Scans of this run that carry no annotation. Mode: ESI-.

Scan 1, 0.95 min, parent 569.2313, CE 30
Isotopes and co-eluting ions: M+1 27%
479.2011   999
509.2102   357
220.7965   179
148.9995   120
569.2275   101
375.8284   53

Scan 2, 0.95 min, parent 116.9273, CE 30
116.9272   999
99.9246   229
90.0083   13

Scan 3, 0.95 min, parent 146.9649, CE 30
120.8631   999
140.1684   924
121.9813   918
98.0468   849
123.0073   806
71.9964   794
83.9632   793
106.1126   752
84.1183   745
70.0901   729
87.9046   726

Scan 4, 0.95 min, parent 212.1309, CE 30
148.1122   999
146.0965   469
141.0005   322
92.0493   282
136.0426   234
156.0114   203
134.0268   52

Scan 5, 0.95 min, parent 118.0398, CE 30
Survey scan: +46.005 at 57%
118.0401   999
100.9249   609
91.0290   424
109.8937   90
73.9098   86

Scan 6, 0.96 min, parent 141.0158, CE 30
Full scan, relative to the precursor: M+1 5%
99.5425   999

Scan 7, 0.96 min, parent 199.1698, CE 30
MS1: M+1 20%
199.1698   999
92.9268   43
156.8941   9
116.9278   8
101.0621   5
112.0823   5

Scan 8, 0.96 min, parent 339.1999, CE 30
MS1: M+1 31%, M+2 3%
339.1999   999
183.0116   23
174.9918   10
92.9267   10
270.8903   5

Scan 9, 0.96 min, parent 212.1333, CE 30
148.1121   999
146.0965   496
141.0004   278
92.0493   266
136.0427   212
156.0116   189

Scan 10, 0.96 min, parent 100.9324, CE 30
100.9322   999
99.9246   866
100.9247   167
100.9659   25

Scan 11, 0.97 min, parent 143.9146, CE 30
99.9246   999
143.9145   132
102.1256   20

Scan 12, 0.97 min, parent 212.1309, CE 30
148.1121   999
146.0965   468
141.0004   321
92.0493   296
156.0114   238
136.0426   198
134.0271   66
212.1340   65

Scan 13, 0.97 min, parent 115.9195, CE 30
115.9198   999
89.0137   676
99.9246   154
102.0411   81

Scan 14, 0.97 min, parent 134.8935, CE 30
134.8935   999
99.9241   13
113.0645   8

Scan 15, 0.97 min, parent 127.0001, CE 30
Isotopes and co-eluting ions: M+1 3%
75.1669   999
114.3202   873
90.4537   812
84.0016   807
91.2804   760

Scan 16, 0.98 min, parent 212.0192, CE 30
148.1122   999
146.0965   466
141.0004   338
92.0494   267
136.0427   234
156.0117   217

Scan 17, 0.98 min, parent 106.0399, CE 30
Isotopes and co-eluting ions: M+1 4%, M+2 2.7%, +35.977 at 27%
106.0399   999
72.0576   26

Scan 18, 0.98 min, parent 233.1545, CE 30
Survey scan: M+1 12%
233.1545   999
188.9851   23
218.0322   17
127.0003   17
150.9619   7

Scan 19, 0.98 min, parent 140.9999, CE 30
102.2651   999
114.0090   888
91.8015   779

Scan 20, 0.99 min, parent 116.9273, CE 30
116.9272   999
99.9246   220
90.0084   17

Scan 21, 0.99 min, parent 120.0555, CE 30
120.0556   999
102.0333   72
116.9237   68
81.0755   66
107.8987   64
81.0583   62

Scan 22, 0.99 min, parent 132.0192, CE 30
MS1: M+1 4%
77.0132   999
91.0288   303
105.0442   244
112.1331   238
102.9874   199

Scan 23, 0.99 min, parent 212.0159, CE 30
148.1121   999
146.0965   496
92.0493   309
141.0005   293
136.0426   232
156.0116   196
134.0271   56

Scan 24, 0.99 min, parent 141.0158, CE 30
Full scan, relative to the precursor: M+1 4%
141.0196   999
114.0078   298
103.1789   248

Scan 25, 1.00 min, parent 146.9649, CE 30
117.9568   999
72.6584   957
144.4198   861
110.4141   777

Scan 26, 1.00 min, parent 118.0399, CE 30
118.0398   999
100.9245   702
91.0287   367
93.1171   117
108.9328   89

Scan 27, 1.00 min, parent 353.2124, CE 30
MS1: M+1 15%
353.2126   999
177.0910   181
163.1119   160
188.9382   133
270.9415   100
206.9490   42
220.7748   25
137.0478   22
260.1209   21
266.9076   20

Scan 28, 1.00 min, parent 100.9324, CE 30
100.9323   999
75.0439   19
98.9143   15
70.0835   14

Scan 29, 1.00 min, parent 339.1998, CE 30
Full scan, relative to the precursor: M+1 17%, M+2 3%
339.1999   999
183.0112   33
84.7977   14

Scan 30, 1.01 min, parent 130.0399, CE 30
130.0397   999
89.0130   197

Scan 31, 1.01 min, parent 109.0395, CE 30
109.0399   999
82.0286   192
81.0439   105

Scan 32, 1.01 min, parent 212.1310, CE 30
148.1122   999
146.0965   404
92.0493   292
141.0005   282
136.0427   182
156.0115   176
134.0270   56

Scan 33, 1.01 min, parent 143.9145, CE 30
99.9246   999
143.9146   95

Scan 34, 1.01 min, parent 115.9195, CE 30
115.9195   999
89.0134   493
99.9242   162
95.0296   115

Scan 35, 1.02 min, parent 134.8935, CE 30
134.8936   999
99.9248   17
85.0703   10

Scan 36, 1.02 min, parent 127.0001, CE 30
79.0365   999
94.4497   924
112.1177   817

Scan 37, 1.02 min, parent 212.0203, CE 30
148.1121   999
146.0964   422
141.0004   277
92.0493   238
156.0113   196
136.0426   195

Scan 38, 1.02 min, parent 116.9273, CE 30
116.9272   999
99.9246   222
90.0086   5

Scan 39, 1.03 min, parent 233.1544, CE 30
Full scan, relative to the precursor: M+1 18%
233.1546   999
127.0001   25
188.9846   18
220.2814   9
150.9619   5

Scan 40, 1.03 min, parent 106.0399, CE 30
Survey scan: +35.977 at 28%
106.0399   999
77.2581   29

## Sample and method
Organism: Homo sapiens
Acquired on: Thermo Q Exactive HF hybrid Orbitrap
Study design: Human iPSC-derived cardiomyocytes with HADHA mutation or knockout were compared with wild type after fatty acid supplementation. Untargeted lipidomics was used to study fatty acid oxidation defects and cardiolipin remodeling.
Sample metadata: method: reversed phase C18, negative mode; mass range: lowmz; genotype: wild type; time: 12 days; material: iPSC-derived cardiomyocytes; treatment: fatty acid supplementation
Project: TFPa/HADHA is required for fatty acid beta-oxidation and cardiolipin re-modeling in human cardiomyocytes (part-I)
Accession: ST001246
